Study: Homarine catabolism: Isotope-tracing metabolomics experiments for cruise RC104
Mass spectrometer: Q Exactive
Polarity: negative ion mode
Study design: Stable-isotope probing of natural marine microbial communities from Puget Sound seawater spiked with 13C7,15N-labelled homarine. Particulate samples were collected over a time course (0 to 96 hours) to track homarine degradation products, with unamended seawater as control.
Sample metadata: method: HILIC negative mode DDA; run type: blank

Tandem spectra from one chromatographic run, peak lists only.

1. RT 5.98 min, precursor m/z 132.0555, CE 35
65.013; 13 / 67.029; 65 / 77.013; 17 / 81.044; 15 / 91.029; 78 / 93.000; 25 / 105.045; 34 / 127.926; 9
132.056; 100

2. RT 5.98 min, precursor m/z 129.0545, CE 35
52.078; 38 / 85.028; 100 / 101.023; 45 / 126.853; 41

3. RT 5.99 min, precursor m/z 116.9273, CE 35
56.890; 1 / 60.992; 1 / 63.884; 1 / 73.028; 1 / 74.000; 1 / 83.992; 1 / 90.009; 1 / 99.925; 20
100.925; 1 / 116.927; 100

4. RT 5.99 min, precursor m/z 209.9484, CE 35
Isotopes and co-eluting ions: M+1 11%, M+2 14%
61.987; 100 / 64.969; 2 / 141.001; 9 / 156.012; 9 / 209.949; 50

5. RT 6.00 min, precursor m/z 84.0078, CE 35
54.044; 58 / 57.033; 100 / 58.024; 52

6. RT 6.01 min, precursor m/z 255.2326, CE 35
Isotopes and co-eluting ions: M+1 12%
255.233; 100

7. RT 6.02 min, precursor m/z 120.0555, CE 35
54.072; 4 / 61.987; 15 / 65.013; 5 / 70.088; 3 / 80.067; 3 / 85.981; 3 / 103.919; 3 / 120.056; 100

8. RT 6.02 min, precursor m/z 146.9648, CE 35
61.987; 100

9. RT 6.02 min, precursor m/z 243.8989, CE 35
61.987; 100 / 151.912; 3 / 197.906; 28 / 243.899; 31

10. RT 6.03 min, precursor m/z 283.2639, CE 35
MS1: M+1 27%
283.264; 100

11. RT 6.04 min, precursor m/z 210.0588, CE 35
61.987; 100 / 64.969; 2 / 141.001; 11 / 156.012; 9 / 210.059; 15

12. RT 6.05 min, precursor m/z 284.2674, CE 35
61.987; 4 / 75.890; 1 / 76.874; 1 / 97.124; 1 / 102.077; 1 / 198.953; 1 / 217.038; 1 / 220.076; 3
284.268; 100

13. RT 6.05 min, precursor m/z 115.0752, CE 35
61.972; 5 / 71.013; 10 / 71.049; 22 / 73.040; 13 / 97.930; 14 / 115.075; 100

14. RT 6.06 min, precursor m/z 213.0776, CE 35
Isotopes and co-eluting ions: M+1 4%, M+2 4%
63.961; 10 / 64.969; 22 / 65.968; 2 / 66.965; 1 / 92.049; 3 / 93.053; 3 / 134.027; 1 / 135.031; 1
136.043; 2 / 137.046; 2 / 141.001; 3 / 142.004; 5 / 142.997; 1 / 146.096; 1 / 147.100; 8 / 148.112; 2
149.116; 12 / 156.012; 2 / 157.015; 3 / 213.078; 100

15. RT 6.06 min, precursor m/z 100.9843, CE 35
56.995; 100 / 58.029; 37 / 60.992; 48

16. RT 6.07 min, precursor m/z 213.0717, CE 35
63.961; 55 / 64.969; 100 / 65.968; 8 / 66.965; 4 / 92.049; 15 / 93.053; 16 / 134.027; 3 / 136.043; 13
137.046; 8 / 141.000; 15 / 142.004; 23 / 146.097; 7 / 147.100; 37 / 148.112; 10 / 149.116; 59 / 156.011; 9
157.015; 9

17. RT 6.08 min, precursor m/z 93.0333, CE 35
54.912; 1 / 64.085; 1 / 65.013; 1 / 65.038; 2 / 72.070; 1 / 73.010; 4 / 74.990; 1 / 93.033; 100

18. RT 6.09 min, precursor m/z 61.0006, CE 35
60.992; 100

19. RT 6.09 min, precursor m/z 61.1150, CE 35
60.992; 100

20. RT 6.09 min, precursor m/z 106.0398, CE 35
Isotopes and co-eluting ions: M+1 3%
59.995; 14 / 64.018; 9 / 65.013; 14 / 82.050; 1 / 92.873; 1 / 103.897; 1 / 103.919; 1 / 106.040; 100

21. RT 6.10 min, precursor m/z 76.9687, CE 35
59.966; 4 / 59.984; 3 / 76.969; 100

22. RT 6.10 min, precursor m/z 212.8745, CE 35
63.961; 48 / 64.969; 100 / 65.968; 6 / 92.049; 15 / 93.053; 15 / 136.043; 13 / 137.046; 6 / 141.001; 17
142.004; 21 / 146.097; 3 / 147.100; 32 / 148.112; 5 / 149.115; 56 / 156.011; 6 / 157.015; 11

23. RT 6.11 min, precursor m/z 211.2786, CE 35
61.987; 3 / 63.961; 52 / 64.969; 100 / 79.956; 2 / 91.980; 2 / 92.049; 29 / 93.033; 4 / 134.027; 3
136.043; 21 / 141.001; 35 / 146.097; 32 / 148.112; 55 / 156.012; 16

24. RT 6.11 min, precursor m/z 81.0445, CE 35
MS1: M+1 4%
64.018; 5 / 64.890; 1 / 65.013; 19 / 81.045; 100

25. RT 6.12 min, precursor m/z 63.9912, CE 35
63.961; 1 / 63.991; 100

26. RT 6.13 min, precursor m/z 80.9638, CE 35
64.018; 12 / 65.013; 38 / 80.964; 100

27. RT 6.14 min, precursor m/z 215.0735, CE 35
61.987; 1 / 64.969; 1 / 65.957; 11 / 66.965; 21 / 92.049; 3 / 93.053; 4 / 94.037; 1 / 122.893; 3
138.039; 2 / 139.042; 2 / 142.996; 4 / 144.000; 4 / 144.008; 5 / 147.100; 10 / 149.116; 11 / 158.007; 2
159.011; 2 / 171.019; 1 / 171.102; 2 / 186.897; 2 / 215.074; 100

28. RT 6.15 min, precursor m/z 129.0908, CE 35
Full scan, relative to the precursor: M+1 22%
74.920; 20 / 83.941; 22 / 85.028; 43 / 102.082; 25 / 129.091; 100

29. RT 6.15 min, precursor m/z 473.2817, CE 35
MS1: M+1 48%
61.987; 1 / 65.882; 1 / 75.080; 1 / 146.965; 1 / 203.920; 1 / 205.159; 6 / 314.010; 1 / 399.477; 1
457.251; 4 / 473.283; 100

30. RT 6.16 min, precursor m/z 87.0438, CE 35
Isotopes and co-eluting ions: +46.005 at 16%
77.176; 5 / 77.502; 4 / 78.410; 3 / 87.044; 100
